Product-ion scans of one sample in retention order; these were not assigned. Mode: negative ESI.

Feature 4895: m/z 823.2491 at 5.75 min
{"mz_array": [118.0479, 134.0456, 259.0927, 328.0502, 400.1244, 406.1817, 437.0540, 541.1645, 542.1750, 572.1050, 572.2429, 682.2211, 704.1957, 823.2560],
 "intensity_array": [370, 1040, 10000, 925, 925, 370, 370, 2173, 370, 2966, 370, 740, 370, 370]}

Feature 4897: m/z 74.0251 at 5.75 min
{"mz_array": [74.0262],
 "intensity_array": [10000]}

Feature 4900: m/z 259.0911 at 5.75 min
{"mz_array": [74.0250, 118.0509, 140.0327],
 "intensity_array": [10000, 8770, 291]}

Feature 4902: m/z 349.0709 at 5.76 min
{"mz_array": [71.0110, 85.0226, 85.0342, 89.0268, 95.0120, 113.0277, 118.0555, 151.0803],
 "intensity_array": [3999, 2000, 6001, 2000, 2000, 10000, 6001, 2000]}

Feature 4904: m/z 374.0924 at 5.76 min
{"mz_array": [45.9911, 61.9914, 143.0450, 154.0341, 207.0387, 310.1033],
 "intensity_array": [600, 10000, 300, 600, 600, 300]}

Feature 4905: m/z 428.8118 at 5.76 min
{"mz_array": [61.9881, 74.0262, 113.0203, 118.0463, 128.0303, 144.0737, 161.0442, 182.0477, 238.0818, 243.9980, 314.1497, 394.1963],
 "intensity_array": [10000, 5000, 5000, 5000, 5000, 5000, 5000, 5000, 5000, 5000, 5000, 5000]}

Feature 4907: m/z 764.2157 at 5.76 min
{"mz_array": [118.0540, 134.0440, 192.9931, 200.0526, 210.9939, 258.2791, 259.0904, 260.0865, 323.0153, 328.0374, 328.0527, 400.1019, 400.1216, 437.0511, 482.1228, 482.1568, 483.1106, 541.1678, 572.1050, 623.1519, 682.1807, 682.2174, 704.1360, 704.1733],
 "intensity_array": [451, 676, 451, 676, 225, 225, 10000, 451, 451, 901, 225, 451, 1127, 676, 676, 225, 225, 676, 3154, 451, 225, 225, 225, 451]}

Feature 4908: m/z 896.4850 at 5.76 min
{"mz_array": [259.0881, 392.1123, 400.1328, 437.0393, 482.1228, 541.1318, 541.1743, 572.1118, 639.3132, 837.4273, 866.4717, 893.5651, 893.6617, 896.4783],
 "intensity_array": [985, 73, 73, 73, 73, 73, 73, 73, 73, 73, 73, 73, 146, 10000]}

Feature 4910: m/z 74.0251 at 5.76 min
{"mz_array": [74.0237],
 "intensity_array": [10000]}

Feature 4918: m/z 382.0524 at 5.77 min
{"mz_array": [59.0122, 78.9634, 96.9724, 100.0376, 113.0232, 118.0493, 120.9663, 161.0459, 173.0889, 175.0131, 241.0111],
 "intensity_array": [485, 1455, 970, 485, 485, 970, 970, 485, 485, 970, 10000]}

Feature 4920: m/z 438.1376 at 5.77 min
{"mz_array": [59.0133, 74.0225, 74.0334, 113.0217, 118.0493, 119.0530, 127.0480, 211.0265, 215.0647, 237.0444, 253.0575, 259.0767, 259.0902, 281.0788, 297.0355, 297.0524, 319.0750, 323.1717, 438.1384],
 "intensity_array": [374, 1497, 374, 1122, 10000, 748, 374, 374, 374, 374, 374, 374, 1122, 374, 374, 374, 748, 374, 1870]}

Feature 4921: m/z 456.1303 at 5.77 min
{"mz_array": [74.0249, 113.0187, 118.0524, 143.0432, 167.0349, 205.0338, 259.0857, 260.0954, 271.0981, 314.0574, 314.1197, 315.0642, 315.0942, 316.0876, 319.0850, 321.3656, 412.2016, 438.1355, 438.2355],
 "intensity_array": [1768, 589, 3745, 589, 589, 589, 589, 589, 589, 589, 589, 1753, 10000, 589, 1178, 589, 589, 1178, 589]}

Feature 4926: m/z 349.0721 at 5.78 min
{"mz_array": [71.0157, 74.0225, 78.9572, 85.0316, 89.0215, 101.0238, 110.9874, 113.0262, 113.0322, 118.0509, 152.9930, 209.1405],
 "intensity_array": [6665, 3333, 3333, 6665, 3333, 6665, 3333, 10000, 3333, 6665, 10000, 3333]}

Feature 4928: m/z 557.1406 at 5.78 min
{"mz_array": [74.0225, 88.0379, 118.0539, 119.0576, 158.0924, 215.0565, 245.0372, 259.0902, 260.0887, 275.0757, 329.1606, 342.2124, 354.1998, 386.1859, 387.1971, 416.0934, 416.1909, 438.1766, 438.1972, 513.3226],
 "intensity_array": [1190, 595, 2974, 595, 595, 595, 5200, 10000, 595, 1190, 595, 1190, 595, 595, 595, 595, 595, 1190, 595, 1190]}

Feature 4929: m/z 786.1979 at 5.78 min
{"mz_array": [118.0478, 152.9930, 245.0460, 245.0570, 259.0880, 422.1025, 504.1129, 519.1266, 557.1072, 563.1163, 563.1530, 645.1493, 653.0537, 704.1656, 704.1954, 724.1683, 742.1678, 763.8408, 768.3795, 786.1880, 786.2078],
 "intensity_array": [868, 868, 3472, 868, 10000, 868, 1736, 868, 868, 868, 868, 868, 868, 868, 868, 868, 1736, 868, 868, 1736, 868]}

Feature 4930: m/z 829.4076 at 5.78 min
{"mz_array": [259.0993, 504.1192, 548.1622, 563.1430, 785.3570, 786.3654, 799.3903, 799.4062, 829.4032],
 "intensity_array": [1538, 513, 513, 513, 513, 513, 1538, 1538, 10000]}

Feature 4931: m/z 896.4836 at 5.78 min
{"mz_array": [866.4796, 893.6613, 896.4737],
 "intensity_array": [74, 72, 10000]}

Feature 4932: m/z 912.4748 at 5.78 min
{"mz_array": [259.0835, 793.4462, 866.4755, 866.5003, 882.4728, 896.4064, 896.4737, 897.4205, 897.4753],
 "intensity_array": [386, 386, 386, 386, 386, 754, 10000, 386, 1931]}

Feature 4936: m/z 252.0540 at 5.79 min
{"mz_array": [40.0172, 59.0144, 62.9654, 62.9866, 71.0086, 72.0079, 74.9904, 78.9584, 84.0433, 96.9682, 100.0221, 144.0433, 150.9801, 152.9965, 171.0045, 245.0395],
 "intensity_array": [209, 1044, 209, 417, 209, 209, 1213, 10000, 1044, 835, 1178, 835, 417, 8896, 3806, 835]}

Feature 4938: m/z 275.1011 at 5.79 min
{"mz_array": [41.9985, 74.0249, 118.0478, 127.0448, 167.0876],
 "intensity_array": [412, 10000, 8862, 550, 687]}

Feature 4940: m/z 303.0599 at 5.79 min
{"mz_array": [61.9914, 74.0249, 74.9953, 87.0584, 88.0431, 118.0524, 137.0145, 144.0601, 152.9895, 207.1115],
 "intensity_array": [2500, 5000, 2500, 10000, 7500, 5000, 2500, 2500, 2500, 2500]}

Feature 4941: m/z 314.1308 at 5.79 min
{"mz_array": [58.0319, 74.0237, 78.9584, 82.0445, 99.0157, 110.9830, 118.0478, 127.0860, 129.0993, 131.0802, 138.0725, 155.0805, 173.0927, 182.0534, 194.0193, 195.0756],
 "intensity_array": [305, 3733, 732, 203, 305, 1324, 4922, 203, 203, 3433, 305, 305, 10000, 305, 203, 508]}

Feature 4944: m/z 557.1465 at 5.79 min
{"mz_array": [111.0230, 118.0494, 152.9947, 170.9990, 215.0503, 244.2680, 245.0373, 259.0926, 267.0692, 268.0874, 275.0525, 372.0527, 408.1124, 416.0878, 416.1967, 437.0539, 437.0656, 438.1767, 438.1944, 513.3099, 549.0839, 549.1069],
 "intensity_array": [264, 3340, 527, 264, 264, 527, 10000, 3623, 264, 264, 264, 264, 264, 527, 264, 1318, 264, 264, 527, 264, 527, 264]}

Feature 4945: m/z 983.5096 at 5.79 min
{"mz_array": [118.0524, 245.0263, 245.0439, 259.0926, 416.2139, 682.1953, 682.2136, 827.0944, 901.1541, 924.1057, 980.3809, 980.4117, 983.5115],
 "intensity_array": [279, 140, 558, 737, 140, 140, 140, 140, 140, 140, 140, 279, 10000]}

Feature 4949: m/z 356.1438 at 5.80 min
{"mz_array": [74.0225, 114.0023, 118.0509, 119.0560, 153.0034, 171.0798, 215.0483, 215.0936, 245.0307, 259.0926],
 "intensity_array": [3301, 825, 10000, 1650, 825, 5854, 825, 1650, 825, 2476]}

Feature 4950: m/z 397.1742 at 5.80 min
{"mz_array": [59.0122, 61.9869, 88.0405, 116.0654, 118.0509, 152.9860, 169.0970, 171.0798, 181.0518, 211.1041, 215.1060, 245.0395, 252.0862],
 "intensity_array": [3333, 3333, 3333, 3333, 10000, 3333, 3333, 6665, 3333, 3333, 3333, 3333, 3333]}

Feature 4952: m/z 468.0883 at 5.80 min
{"mz_array": [88.0392, 118.0478, 152.9878, 245.0417, 245.8209, 259.0880, 316.0203, 327.1650, 329.1708, 342.2151, 386.0810, 386.1942, 386.2191, 416.2225, 438.2091],
 "intensity_array": [590, 1180, 590, 10000, 590, 1180, 1180, 590, 590, 590, 590, 1180, 1180, 590, 590]}

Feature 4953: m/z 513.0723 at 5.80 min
{"mz_array": [118.0509, 152.9843, 152.9947, 200.0506, 201.0634, 231.0342, 245.0395, 259.0858, 354.1047, 421.0208, 431.1168, 469.2211, 483.2310],
 "intensity_array": [879, 293, 879, 293, 293, 293, 10000, 293, 293, 293, 293, 293, 293]}

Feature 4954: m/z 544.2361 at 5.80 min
{"mz_array": [114.0188, 145.0552, 200.0506, 200.1042, 201.0973, 232.0648, 245.0439, 246.0457, 257.1218, 272.1333, 316.1277, 367.1660, 385.1815, 385.2118, 386.1694, 429.2021, 482.1906, 500.2054, 500.2620, 501.1989, 513.0553, 513.3354, 526.2133, 542.5283],
 "intensity_array": [497, 497, 497, 993, 993, 497, 1987, 497, 993, 497, 497, 497, 7304, 497, 497, 497, 2955, 10000, 497, 993, 497, 497, 1489, 497]}

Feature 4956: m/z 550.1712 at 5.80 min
{"mz_array": [111.0185, 118.0478, 127.0511, 224.0588, 245.0395, 259.0880, 268.0874, 305.0024, 305.0220, 316.0053, 386.0645, 395.0559, 437.0539, 438.0503, 458.0480, 505.2273, 544.2413],
 "intensity_array": [2181, 5454, 1091, 1091, 2181, 10000, 4363, 1091, 1091, 2181, 1091, 1091, 2181, 1091, 1091, 1091, 1091]}

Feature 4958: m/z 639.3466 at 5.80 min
{"mz_array": [134.0504, 259.0926, 369.1826, 595.1357, 637.3180, 639.3415],
 "intensity_array": [59, 117, 187, 311, 56, 10000]}

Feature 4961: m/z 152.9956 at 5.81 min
{"mz_array": [78.9635],
 "intensity_array": [10000]}

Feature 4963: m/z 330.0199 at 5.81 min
{"mz_array": [61.9870, 74.0274, 78.9585, 118.0555, 127.0465, 131.0770, 137.0722, 145.0604, 152.9966, 171.0101, 173.0909, 201.0596, 211.0062, 245.0396],
 "intensity_array": [349, 1047, 1047, 698, 698, 698, 349, 698, 10000, 2086, 1746, 349, 349, 5195]}

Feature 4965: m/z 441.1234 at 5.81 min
{"mz_array": [78.9622, 152.9983, 171.0083, 245.0396, 246.0437],
 "intensity_array": [316, 3157, 816, 10000, 211]}

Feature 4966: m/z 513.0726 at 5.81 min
{"mz_array": [152.9983, 245.0440, 259.0950],
 "intensity_array": [1740, 10000, 281]}

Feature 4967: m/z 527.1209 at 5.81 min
{"mz_array": [118.0555, 152.9931, 153.0052, 171.0027, 245.0440, 246.0414, 259.0792, 259.0882, 316.0080, 316.0305, 386.0840, 497.1965, 513.0588],
 "intensity_array": [411, 411, 274, 274, 10000, 274, 274, 1458, 274, 274, 2227, 274, 274]}

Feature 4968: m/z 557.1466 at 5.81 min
{"mz_array": [118.0525, 152.9948, 245.0418, 259.0927, 386.0674],
 "intensity_array": [630, 504, 10000, 1414, 378]}

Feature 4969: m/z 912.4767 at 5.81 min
{"mz_array": [118.0464, 152.9913, 245.0396, 259.0837, 793.4509, 794.4525, 852.4910, 909.5852],
 "intensity_array": [1150, 1150, 10000, 3451, 1150, 1150, 1150, 1150]}

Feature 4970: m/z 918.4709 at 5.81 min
{"mz_array": [245.0374, 259.0860, 858.1373, 888.3689, 888.4611, 889.4372, 889.4707, 900.4335, 900.5010, 901.4289, 912.4734, 913.4457, 913.5093],
 "intensity_array": [532, 532, 532, 532, 10000, 1065, 2130, 2130, 532, 532, 2648, 532, 532]}

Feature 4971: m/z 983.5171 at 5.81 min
{"mz_array": [259.0860, 532.2000, 553.6043, 888.3898, 888.4401, 900.4462, 900.4757, 912.4777, 913.4286, 918.4595, 919.4221, 919.4604, 924.0806, 953.4933, 980.3948, 981.3981, 983.5122],
 "intensity_array": [51, 51, 51, 102, 102, 102, 51, 254, 51, 253, 51, 51, 51, 51, 102, 51, 10000]}

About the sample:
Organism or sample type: Homo sapiens
MS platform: ABI Sciex 6600 TripleTOF
Strain: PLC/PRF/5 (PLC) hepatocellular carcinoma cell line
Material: Cultured cells
Genotype: wild type
Sample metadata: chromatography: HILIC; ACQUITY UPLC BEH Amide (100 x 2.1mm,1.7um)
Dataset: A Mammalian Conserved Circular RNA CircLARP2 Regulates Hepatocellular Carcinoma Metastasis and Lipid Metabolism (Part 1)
